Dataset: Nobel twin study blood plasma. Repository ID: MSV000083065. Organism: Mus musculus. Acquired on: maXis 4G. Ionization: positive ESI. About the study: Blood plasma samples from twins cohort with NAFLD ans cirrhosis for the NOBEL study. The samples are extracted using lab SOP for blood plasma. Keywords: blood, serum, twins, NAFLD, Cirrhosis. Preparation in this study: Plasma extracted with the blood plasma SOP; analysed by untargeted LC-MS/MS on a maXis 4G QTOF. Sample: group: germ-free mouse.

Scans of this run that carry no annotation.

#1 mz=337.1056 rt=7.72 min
(83.088, 7%) (131.004, 21%) (133.067, 9%) (136.047, 7%) (165.095, 7%) (181.084, 7%) (188.948, 10%) (189.048, 8%) (192.104, 10%) (197.996, 7%) (204.928, 8%) (221.097, 7%) (239.095, 11%) (247.825, 8%) (251.890, 7%) (258.887, 7%) (268.267, 7%) (271.172, 7%) (274.095, 9%) (290.895, 8%) (292.885, 8%) (302.074, 7%) (303.308, 10%) (307.917, 9%) (314.879, 7%) (322.318, 8%) (335.221, 12%) (337.104, 100%)

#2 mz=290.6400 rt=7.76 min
(81.071, 50%) (104.106, 69%) (105.069, 18%) (105.111, 19%) (112.992, 21%) (113.067, 22%) (117.070, 21%) (130.053, 23%) (130.998, 20%) (136.933, 48%) (145.068, 26%) (145.100, 40%) (148.008, 22%) (154.941, 49%) (155.085, 23%) (166.097, 21%) (173.098, 42%) (184.072, 100%) (194.135, 19%) (201.089, 68%) (208.092, 19%) (216.979, 23%) (224.104, 25%) (228.982, 23%) (240.102, 67%) (244.020, 34%) (251.993, 19%) (259.965, 20%)

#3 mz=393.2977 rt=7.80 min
(85.026, 11%) (123.081, 7%) (126.986, 6%) (135.117, 7%) (141.092, 8%) (163.003, 8%) (183.977, 8%) (184.087, 13%) (204.952, 7%) (213.025, 6%) (218.976, 7%) (221.113, 8%) (232.949, 6%) (246.993, 6%) (255.049, 7%) (262.011, 9%) (276.994, 7%) (289.174, 7%) (292.886, 7%) (312.784, 8%) (323.118, 10%) (331.989, 7%) (333.214, 8%) (344.857, 10%) (347.184, 13%) (359.183, 7%) (373.092, 7%) (393.297, 100%)

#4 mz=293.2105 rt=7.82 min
(81.073, 7%) (115.963, 13%) (121.096, 9%) (123.084, 10%) (135.124, 10%) (141.080, 11%) (165.139, 9%) (165.979, 9%) (169.021, 12%) (173.102, 21%) (187.002, 8%) (201.089, 25%) (202.097, 23%) (205.878, 11%) (211.090, 14%) (215.060, 8%) (221.187, 10%) (226.121, 14%) (230.013, 9%) (231.212, 9%) (251.036, 9%) (251.944, 12%) (252.970, 8%) (254.153, 12%) (256.899, 9%) (257.186, 11%) (277.223, 8%) (293.209, 100%)

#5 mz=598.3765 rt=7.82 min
(126.022, 90%) (131.077, 17%) (149.010, 15%) (159.117, 15%) (173.130, 15%) (184.073, 15%) (197.131, 14%) (199.059, 15%) (227.142, 19%) (247.049, 16%) (275.297, 14%) (280.860, 16%) (291.962, 15%) (320.241, 21%) (322.224, 16%) (337.248, 40%) (355.257, 17%) (431.826, 21%) (446.433, 14%) (462.262, 42%) (463.266, 21%) (478.991, 17%) (480.275, 100%) (481.277, 31%) (485.158, 15%) (490.978, 17%) (498.284, 41%) (499.286, 20%)

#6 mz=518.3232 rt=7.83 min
(86.099, 15%) (104.109, 70%) (125.002, 9%) (126.024, 13%) (132.088, 7%) (159.120, 7%) (171.071, 7%) (184.077, 51%) (184.945, 7%) (223.101, 9%) (229.921, 9%) (258.907, 9%) (274.107, 7%) (282.349, 10%) (308.093, 8%) (313.145, 7%) (394.099, 8%) (433.215, 8%) (454.300, 7%) (457.235, 56%) (458.246, 10%) (462.270, 10%) (464.267, 16%) (481.297, 8%) (498.289, 9%) (507.493, 10%) (516.306, 100%) (518.323, 79%)

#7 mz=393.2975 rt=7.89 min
(119.087, 11%) (129.049, 10%) (149.106, 12%) (149.940, 9%) (167.071, 8%) (184.075, 16%) (186.934, 9%) (192.010, 11%) (192.952, 9%) (207.109, 13%) (212.985, 9%) (217.979, 11%) (231.831, 8%) (243.896, 9%) (256.076, 9%) (259.051, 8%) (269.105, 8%) (274.931, 8%) (301.101, 8%) (313.024, 9%) (322.806, 9%) (333.195, 9%) (347.064, 9%) (351.954, 8%) (358.965, 16%) (386.932, 9%) (390.017, 9%) (393.299, 100%)

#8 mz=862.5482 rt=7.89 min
(124.999, 8%) (133.089, 8%) (164.996, 8%) (173.813, 8%) (184.074, 100%) (192.112, 10%) (205.028, 8%) (205.082, 8%) (221.081, 7%) (293.337, 7%) (309.158, 9%) (359.173, 7%) (375.273, 7%) (376.453, 9%) (426.669, 8%) (488.167, 8%) (496.015, 8%) (497.124, 11%) (549.179, 9%) (620.912, 8%) (651.849, 7%) (733.610, 7%) (782.046, 7%) (794.003, 8%) (814.455, 8%) (818.059, 7%) (844.531, 11%) (862.548, 37%)

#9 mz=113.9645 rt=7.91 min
(81.015, 7%) (81.996, 8%) (90.949, 29%) (91.002, 100%) (92.001, 23%) (94.021, 10%) (96.044, 10%) (100.007, 22%) (101.006, 32%) (102.008, 9%) (103.947, 11%) (108.958, 12%) (113.965, 83%)

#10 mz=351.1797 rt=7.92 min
(79.056, 13%) (101.041, 12%) (107.082, 17%) (121.113, 17%) (136.120, 11%) (153.162, 13%) (160.995, 11%) (167.068, 12%) (175.118, 20%) (183.955, 11%) (195.020, 28%) (204.986, 12%) (210.892, 14%) (221.033, 12%) (224.945, 19%) (229.920, 12%) (239.080, 14%) (239.200, 11%) (249.034, 15%) (261.235, 25%) (269.754, 14%) (270.921, 11%) (308.015, 11%) (318.874, 12%) (335.253, 11%) (335.311, 15%) (349.186, 12%) (351.179, 100%)

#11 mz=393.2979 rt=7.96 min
(95.051, 8%) (97.070, 11%) (117.038, 8%) (133.088, 11%) (168.114, 7%) (175.079, 7%) (178.033, 8%) (180.981, 7%) (184.072, 15%) (184.991, 8%) (189.027, 7%) (196.977, 8%) (201.036, 11%) (204.027, 8%) (214.908, 8%) (228.936, 7%) (232.852, 7%) (234.152, 8%) (258.158, 7%) (273.086, 9%) (282.874, 8%) (294.049, 8%) (319.013, 8%) (358.233, 8%) (372.922, 9%) (379.308, 8%) (391.157, 10%) (393.296, 100%)

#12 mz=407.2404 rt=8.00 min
(83.089, 11%) (102.948, 9%) (113.064, 10%) (124.031, 11%) (153.056, 10%) (157.085, 10%) (163.114, 10%) (184.074, 9%) (187.151, 9%) (189.004, 10%) (189.032, 10%) (195.139, 9%) (196.068, 9%) (240.104, 16%) (265.838, 9%) (285.070, 12%) (319.197, 19%) (319.261, 9%) (335.996, 10%) (337.213, 12%) (339.217, 9%) (342.048, 9%) (344.179, 9%) (354.913, 9%) (355.219, 13%) (367.196, 11%) (389.233, 19%) (407.241, 100%)

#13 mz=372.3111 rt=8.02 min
(81.029, 2%) (85.030, 36%) (85.104, 3%) (86.032, 7%) (91.025, 2%) (101.059, 2%) (129.057, 10%) (144.101, 6%) (147.065, 3%) (156.042, 2%) (170.987, 2%) (195.030, 2%) (203.020, 2%) (211.205, 7%) (223.095, 2%) (234.993, 2%) (241.186, 2%) (246.927, 2%) (259.191, 2%) (280.150, 2%) (283.263, 2%) (295.119, 2%) (296.043, 2%) (313.239, 6%) (325.677, 2%) (332.998, 2%) (339.681, 2%) (372.310, 100%)

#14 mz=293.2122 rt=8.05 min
(86.096, 5%) (99.084, 5%) (107.086, 4%) (123.017, 4%) (125.000, 5%) (125.095, 4%) (135.080, 6%) (136.930, 4%) (151.110, 3%) (165.130, 3%) (166.062, 5%) (180.959, 11%) (181.030, 6%) (190.859, 5%) (198.975, 4%) (207.101, 4%) (222.884, 3%) (225.044, 4%) (235.126, 4%) (236.129, 4%) (240.099, 4%) (240.124, 3%) (242.104, 4%) (251.129, 3%) (252.069, 4%) (259.174, 3%) (264.872, 3%) (293.212, 100%)

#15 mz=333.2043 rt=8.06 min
(130.997, 8%) (139.008, 8%) (149.014, 8%) (190.872, 9%) (203.086, 7%) (204.886, 4%) (210.957, 9%) (228.980, 9%) (240.105, 13%) (244.940, 10%) (257.862, 8%) (261.032, 13%) (261.897, 6%) (271.217, 7%) (271.946, 9%) (282.000, 8%) (286.931, 7%) (292.938, 10%) (296.972, 6%) (310.148, 15%) (313.235, 7%) (315.240, 13%) (317.174, 6%) (317.228, 6%) (325.098, 10%) (325.232, 10%) (329.208, 11%) (333.204, 100%)

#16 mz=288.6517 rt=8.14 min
(81.073, 28%) (86.098, 62%) (95.085, 38%) (104.107, 80%) (118.923, 18%) (120.083, 16%) (121.103, 22%) (125.000, 21%) (131.000, 23%) (132.996, 17%) (162.947, 23%) (180.957, 29%) (184.075, 100%) (185.077, 20%) (187.030, 17%) (206.946, 18%) (210.965, 21%) (214.940, 23%) (215.044, 18%) (237.997, 25%) (238.120, 18%) (240.100, 93%) (252.959, 45%) (256.002, 51%) (257.001, 20%) (259.115, 18%) (274.017, 30%) (279.129, 40%)

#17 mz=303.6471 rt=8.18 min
(102.969, 57%) (104.107, 100%) (106.085, 49%) (112.993, 81%) (118.922, 42%) (129.072, 40%) (136.930, 61%) (146.012, 46%) (149.136, 48%) (154.051, 64%) (162.945, 43%) (165.092, 45%) (173.037, 47%) (184.075, 70%) (184.958, 41%) (187.094, 43%) (192.050, 58%) (198.970, 48%) (212.236, 42%) (227.941, 49%) (241.105, 47%) (245.077, 41%) (248.967, 47%) (279.126, 45%) (280.911, 43%) (293.817, 45%) (295.135, 67%) (302.135, 43%)

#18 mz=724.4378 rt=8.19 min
(86.096, 4%) (89.061, 6%) (125.000, 3%) (139.008, 4%) (141.074, 3%) (184.026, 4%) (184.074, 100%) (217.091, 4%) (229.111, 3%) (234.939, 3%) (237.150, 3%) (277.094, 4%) (314.827, 3%) (454.948, 3%) (496.330, 3%) (504.358, 4%) (506.540, 3%) (520.226, 4%) (560.992, 3%) (594.617, 4%) (670.393, 6%) (670.435, 7%) (689.426, 5%) (706.404, 4%) (708.425, 4%) (721.466, 3%) (722.439, 4%) (724.447, 31%)

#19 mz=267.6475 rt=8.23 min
(86.098, 45%) (97.092, 7%) (104.106, 16%) (112.992, 18%) (118.922, 13%) (123.043, 13%) (125.003, 21%) (136.930, 8%) (140.029, 6%) (148.036, 7%) (154.948, 8%) (158.041, 7%) (166.062, 11%) (181.074, 6%) (184.073, 82%) (200.895, 7%) (209.154, 6%) (212.986, 6%) (221.149, 7%) (221.855, 8%) (229.852, 7%) (236.981, 6%) (239.844, 11%) (240.099, 100%) (242.096, 8%) (242.875, 12%) (244.874, 17%) (258.039, 9%)

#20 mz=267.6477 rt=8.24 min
(84.960, 17%) (86.093, 25%) (87.102, 20%) (97.104, 17%) (112.993, 19%) (123.114, 19%) (125.002, 27%) (131.003, 20%) (151.148, 22%) (154.939, 21%) (162.949, 29%) (167.065, 22%) (181.027, 17%) (184.072, 74%) (184.861, 18%) (185.074, 21%) (203.144, 20%) (203.845, 24%) (209.080, 17%) (215.069, 18%) (219.028, 24%) (221.150, 23%) (228.980, 17%) (240.035, 21%) (240.100, 100%) (241.102, 24%) (242.885, 37%) (266.100, 19%)

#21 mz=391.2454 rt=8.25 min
(86.071, 9%) (95.017, 7%) (113.059, 6%) (136.122, 8%) (139.115, 7%) (139.886, 6%) (153.030, 7%) (157.100, 7%) (166.073, 7%) (181.156, 7%) (182.958, 7%) (205.083, 6%) (209.033, 7%) (219.062, 6%) (234.123, 8%) (240.097, 7%) (242.992, 8%) (264.231, 6%) (286.078, 7%) (304.214, 6%) (310.927, 6%) (316.103, 8%) (319.871, 7%) (356.886, 10%) (369.197, 6%) (389.258, 6%) (389.710, 20%) (391.242, 100%)

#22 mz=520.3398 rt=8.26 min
(86.098, 5%) (87.103, 3%) (104.107, 42%) (105.114, 4%) (125.000, 13%) (146.982, 19%) (167.065, 5%) (184.074, 82%) (185.052, 4%) (185.079, 7%) (191.146, 4%) (258.110, 6%) (305.803, 3%) (324.123, 3%) (337.278, 3%) (339.272, 4%) (445.105, 5%) (449.079, 3%) (453.193, 4%) (459.252, 19%) (463.134, 3%) (478.327, 3%) (497.892, 4%) (498.492, 6%) (502.328, 12%) (507.488, 12%) (518.317, 20%) (520.339, 100%)

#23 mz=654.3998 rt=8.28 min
(97.104, 4%) (125.001, 11%) (184.073, 100%) (203.033, 4%) (227.206, 4%) (235.107, 7%) (251.138, 4%) (261.038, 4%) (281.140, 4%) (333.196, 7%) (337.121, 5%) (339.167, 4%) (341.209, 13%) (353.046, 5%) (356.061, 4%) (402.191, 4%) (432.483, 4%) (443.412, 4%) (482.822, 5%) (496.346, 5%) (497.351, 5%) (518.718, 4%) (570.502, 4%) (618.375, 15%) (619.373, 11%) (651.360, 5%) (652.370, 7%) (654.394, 21%)

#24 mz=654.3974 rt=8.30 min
(86.100, 3%) (102.069, 3%) (125.004, 3%) (144.096, 2%) (184.074, 100%) (185.072, 7%) (258.114, 3%) (301.223, 3%) (302.221, 4%) (323.195, 3%) (333.223, 3%) (335.216, 3%) (337.242, 5%) (339.179, 4%) (341.209, 47%) (355.139, 3%) (357.170, 3%) (499.117, 3%) (503.688, 3%) (566.022, 3%) (618.373, 19%) (618.425, 4%) (619.389, 8%) (620.387, 7%) (631.191, 3%) (636.371, 3%) (652.398, 4%) (654.403, 11%)

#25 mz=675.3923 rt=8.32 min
(95.085, 11%) (113.068, 10%) (137.098, 10%) (155.097, 13%) (175.007, 13%) (184.046, 9%) (184.074, 42%) (228.015, 10%) (229.275, 10%) (262.129, 9%) (274.889, 10%) (309.141, 10%) (339.141, 12%) (339.172, 31%) (340.163, 15%) (341.162, 11%) (357.175, 100%) (358.171, 14%) (374.912, 11%) (375.187, 37%) (376.183, 25%) (377.191, 11%) (386.182, 10%) (472.052, 11%) (478.337, 10%) (493.309, 17%) (581.237, 10%) (659.328, 17%)

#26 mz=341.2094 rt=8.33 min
(79.056, 20%) (109.100, 13%) (111.080, 11%) (117.068, 12%) (129.067, 20%) (137.097, 14%) (144.082, 11%) (145.085, 12%) (151.043, 15%) (157.019, 13%) (157.084, 14%) (167.023, 12%) (168.093, 11%) (181.043, 11%) (186.127, 12%) (195.111, 19%) (204.934, 19%) (216.945, 12%) (220.220, 14%) (222.157, 12%) (256.067, 12%) (268.118, 11%) (269.287, 11%) (281.867, 13%) (313.158, 12%) (319.750, 12%) (339.175, 18%) (341.207, 100%)

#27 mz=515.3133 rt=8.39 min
(86.099, 8%) (104.108, 67%) (105.112, 3%) (123.118, 2%) (125.001, 4%) (136.933, 3%) (146.983, 9%) (162.947, 8%) (180.960, 5%) (184.075, 7%) (198.971, 3%) (236.983, 2%) (240.101, 3%) (254.988, 2%) (313.275, 15%) (314.276, 2%) (334.963, 2%) (431.184, 2%) (437.203, 2%) (449.200, 4%) (459.248, 42%) (460.253, 6%) (478.329, 15%) (479.337, 3%) (480.287, 2%) (485.779, 5%) (486.276, 2%) (515.313, 100%)

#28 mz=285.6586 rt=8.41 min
(80.058, 52%) (104.111, 80%) (112.990, 46%) (121.961, 60%) (123.042, 37%) (131.001, 55%) (149.011, 43%) (162.945, 58%) (163.013, 58%) (167.023, 45%) (167.041, 51%) (167.146, 58%) (180.955, 48%) (183.995, 49%) (184.070, 62%) (200.983, 57%) (201.985, 45%) (208.935, 60%) (210.968, 98%) (240.103, 46%) (243.127, 100%) (244.134, 48%) (251.201, 55%) (252.130, 52%) (254.066, 60%) (263.079, 57%) (265.055, 75%) (281.042, 37%)

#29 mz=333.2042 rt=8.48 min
(95.018, 6%) (121.081, 4%) (143.007, 5%) (148.902, 6%) (149.058, 4%) (157.025, 6%) (160.119, 6%) (164.064, 7%) (174.988, 6%) (177.005, 7%) (181.018, 4%) (184.987, 6%) (237.073, 5%) (241.106, 4%) (243.128, 4%) (247.087, 4%) (255.994, 5%) (257.061, 4%) (259.192, 6%) (273.217, 4%) (276.877, 4%) (290.789, 4%) (301.083, 6%) (302.032, 6%) (315.192, 11%) (330.095, 4%) (331.343, 7%) (333.204, 100%)

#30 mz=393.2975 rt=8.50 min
(81.062, 11%) (82.074, 12%) (86.096, 16%) (113.096, 9%) (149.023, 10%) (184.992, 9%) (189.004, 9%) (209.077, 8%) (212.909, 8%) (223.064, 9%) (262.116, 10%) (263.005, 9%) (263.040, 11%) (271.004, 9%) (307.908, 9%) (315.140, 9%) (340.164, 9%) (345.013, 9%) (347.672, 9%) (352.215, 9%) (360.130, 8%) (366.693, 13%) (373.193, 9%) (379.316, 9%) (383.665, 8%) (384.750, 14%) (391.250, 12%) (393.300, 100%)

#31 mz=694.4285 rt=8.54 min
(86.097, 3%) (124.999, 8%) (184.074, 100%) (185.075, 7%) (658.411, 14%) (659.412, 10%) (660.413, 2%) (674.403, 2%) (691.414, 2%) (692.414, 15%)

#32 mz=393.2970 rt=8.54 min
(83.088, 11%) (86.095, 10%) (95.087, 14%) (115.008, 8%) (128.897, 8%) (139.007, 7%) (141.970, 9%) (151.111, 8%) (154.956, 9%) (166.063, 7%) (171.079, 10%) (184.076, 14%) (185.086, 8%) (199.082, 10%) (219.054, 7%) (224.939, 7%) (231.056, 9%) (233.036, 8%) (243.053, 8%) (253.194, 8%) (267.831, 9%) (317.099, 7%) (336.666, 8%) (343.066, 8%) (350.982, 8%) (352.374, 8%) (354.208, 10%) (393.298, 100%)

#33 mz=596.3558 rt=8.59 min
(86.098, 5%) (104.107, 8%) (125.000, 7%) (166.063, 2%) (184.074, 100%) (185.075, 3%) (186.076, 2%) (596.355, 68%)

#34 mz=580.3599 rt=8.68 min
(86.099, 4%) (104.110, 2%) (125.000, 8%) (163.018, 2%) (184.074, 100%) (185.075, 5%) (385.344, 2%) (580.358, 86%)

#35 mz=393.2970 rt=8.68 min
(80.950, 6%) (113.062, 6%) (118.920, 8%) (136.018, 6%) (157.001, 10%) (163.018, 13%) (166.976, 6%) (171.007, 7%) (175.013, 10%) (180.022, 8%) (210.980, 7%) (229.031, 8%) (232.846, 7%) (233.029, 8%) (235.069, 6%) (249.912, 8%) (332.272, 8%) (346.655, 6%) (347.676, 7%) (348.176, 6%) (353.189, 7%) (353.286, 7%) (355.194, 9%) (365.167, 7%) (376.102, 8%) (379.312, 7%) (391.676, 11%) (393.294, 100%)

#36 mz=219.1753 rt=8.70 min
(84.090, 10%) (111.969, 10%) (131.005, 13%) (135.931, 9%) (137.095, 11%) (149.131, 8%) (156.011, 10%) (159.075, 11%) (175.029, 8%) (176.823, 4%) (177.008, 18%) (177.064, 5%) (178.952, 6%) (201.166, 8%) (203.103, 6%) (203.146, 5%) (207.133, 14%) (209.000, 8%) (209.071, 11%) (219.177, 100%)

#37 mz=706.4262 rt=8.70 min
(86.095, 3%) (104.108, 5%) (125.003, 6%) (146.090, 3%) (166.059, 3%) (174.879, 4%) (184.074, 100%) (185.076, 5%) (294.863, 2%) (351.220, 3%) (365.132, 3%) (366.173, 2%) (367.168, 3%) (367.229, 12%) (384.690, 3%) (393.173, 3%) (427.163, 3%) (469.745, 2%) (475.241, 3%) (507.587, 2%) (557.309, 3%) (581.937, 3%) (672.433, 5%) (673.413, 3%) (686.407, 5%) (688.380, 3%) (704.416, 16%) (706.429, 33%)

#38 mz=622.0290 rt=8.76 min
(86.097, 2%) (125.993, 1%) (184.074, 20%) (210.918, 2%) (212.917, 3%) (227.926, 2%) (229.921, 2%) (232.922, 2%) (245.936, 3%) (247.934, 2%) (248.921, 3%) (267.945, 3%) (269.937, 5%) (274.934, 2%) (285.950, 1%) (331.956, 4%) (373.970, 3%) (393.967, 3%) (413.976, 2%) (415.968, 2%) (455.990, 3%) (475.998, 5%) (477.988, 3%) (540.003, 10%) (541.001, 2%) (558.010, 3%) (605.459, 2%) (622.029, 100%)

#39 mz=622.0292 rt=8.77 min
(104.111, 1%) (184.074, 11%) (191.959, 2%) (212.914, 1%) (227.927, 3%) (228.910, 2%) (229.924, 2%) (232.924, 1%) (243.945, 2%) (246.925, 2%) (247.935, 2%) (248.913, 3%) (265.950, 2%) (267.936, 2%) (287.946, 2%) (288.935, 2%) (289.947, 3%) (290.931, 2%) (292.920, 2%) (309.953, 2%) (331.958, 3%) (393.965, 3%) (413.980, 2%) (476.001, 3%) (477.990, 4%) (540.007, 6%) (558.013, 3%) (622.029, 100%)

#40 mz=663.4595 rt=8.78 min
(124.999, 11%) (163.017, 3%) (166.067, 3%) (173.020, 3%) (184.074, 70%) (185.077, 7%) (278.186, 3%) (284.913, 3%) (294.061, 3%) (321.996, 3%) (325.216, 12%) (341.160, 3%) (341.177, 3%) (343.223, 100%) (344.231, 17%) (344.860, 3%) (345.226, 3%) (367.210, 3%) (377.282, 3%) (378.206, 3%) (392.110, 4%) (425.033, 3%) (452.051, 4%) (474.580, 4%) (478.331, 3%) (537.656, 3%) (618.365, 4%) (625.231, 4%)

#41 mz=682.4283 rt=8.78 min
(104.107, 4%) (125.000, 3%) (184.074, 100%) (185.080, 9%) (229.052, 2%) (251.159, 2%) (283.116, 2%) (341.185, 6%) (342.183, 3%) (343.224, 26%) (344.230, 5%) (359.195, 14%) (360.186, 3%) (363.289, 2%) (365.203, 6%) (377.197, 6%) (378.205, 3%) (478.326, 2%) (500.716, 2%) (632.394, 38%) (633.389, 18%) (661.412, 5%) (664.365, 2%) (664.411, 2%) (679.293, 3%) (679.414, 3%) (680.422, 7%) (682.426, 9%)

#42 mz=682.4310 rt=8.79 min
(86.098, 6%) (125.002, 32%) (135.109, 4%) (184.075, 100%) (185.074, 5%) (202.051, 5%) (255.121, 5%) (321.247, 5%) (329.144, 5%) (337.259, 6%) (341.183, 7%) (343.217, 9%) (345.148, 5%) (359.187, 7%) (363.671, 4%) (377.207, 6%) (481.184, 5%) (494.367, 5%) (504.302, 5%) (516.495, 5%) (538.584, 5%) (540.301, 5%) (566.318, 5%) (632.394, 38%) (633.402, 20%) (664.417, 10%) (667.397, 6%) (682.436, 10%)

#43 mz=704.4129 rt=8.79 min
(86.099, 5%) (104.107, 7%) (125.002, 7%) (175.011, 4%) (184.075, 100%) (185.078, 8%) (257.231, 5%) (277.087, 4%) (341.183, 8%) (345.167, 4%) (359.181, 4%) (367.180, 4%) (383.163, 5%) (387.192, 4%) (400.096, 4%) (425.282, 4%) (474.958, 4%) (480.765, 4%) (483.006, 4%) (483.075, 5%) (553.473, 5%) (557.626, 4%) (567.144, 4%) (619.400, 4%) (645.344, 5%) (701.367, 6%) (702.408, 7%) (704.410, 29%)

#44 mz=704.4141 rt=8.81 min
(86.097, 7%) (87.082, 4%) (122.037, 4%) (125.002, 11%) (177.939, 4%) (184.074, 100%) (185.085, 5%) (186.079, 5%) (222.120, 4%) (250.173, 4%) (279.087, 4%) (320.263, 3%) (343.221, 4%) (364.253, 4%) (370.195, 4%) (397.690, 6%) (412.857, 4%) (468.886, 4%) (480.118, 5%) (539.170, 4%) (548.208, 4%) (636.521, 4%) (638.777, 4%) (644.027, 6%) (661.641, 4%) (668.360, 4%) (701.339, 5%) (704.408, 33%)

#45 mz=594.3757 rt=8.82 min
(125.000, 7%) (184.074, 100%) (185.076, 7%) (594.376, 75%)

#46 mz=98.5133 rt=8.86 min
(78.000, 12%) (87.006, 100%) (88.006, 23%) (96.011, 74%) (97.009, 10%)

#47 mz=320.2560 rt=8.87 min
(114.933, 20%) (123.082, 14%) (127.014, 13%) (132.091, 13%) (135.082, 17%) (149.093, 9%) (150.066, 18%) (152.104, 16%) (154.004, 13%) (196.014, 5%) (204.896, 21%) (207.172, 24%) (222.919, 19%) (233.178, 13%) (236.921, 8%) (246.998, 20%) (262.993, 10%) (313.868, 11%) (314.840, 10%) (320.258, 100%)

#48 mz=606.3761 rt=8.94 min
(86.097, 3%) (124.999, 13%) (149.059, 2%) (184.074, 100%) (185.076, 5%) (259.113, 2%) (274.027, 2%) (468.725, 3%) (603.412, 2%) (606.375, 57%)

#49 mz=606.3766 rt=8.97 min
(87.044, 2%) (124.999, 4%) (166.063, 3%) (184.074, 100%) (185.081, 3%) (606.374, 54%)

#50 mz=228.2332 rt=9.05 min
(98.956, 4%) (105.065, 6%) (117.938, 10%) (125.968, 6%) (145.933, 10%) (163.940, 14%) (164.949, 8%) (180.025, 10%) (187.007, 6%) (193.128, 15%) (193.158, 12%) (200.979, 9%) (204.967, 9%) (206.012, 6%) (207.975, 17%) (210.159, 11%) (210.197, 6%) (228.233, 100%)

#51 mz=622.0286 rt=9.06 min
(86.098, 2%) (125.000, 3%) (184.074, 36%) (185.081, 2%) (225.933, 1%) (227.925, 2%) (229.924, 1%) (245.941, 2%) (246.922, 1%) (247.929, 2%) (263.943, 1%) (267.946, 1%) (268.979, 1%) (269.935, 1%) (287.946, 2%) (289.947, 2%) (290.927, 2%) (311.951, 1%) (331.954, 4%) (333.943, 1%) (393.975, 2%) (413.977, 2%) (415.969, 1%) (477.993, 3%) (540.005, 7%) (558.020, 1%) (620.391, 21%) (622.029, 100%)
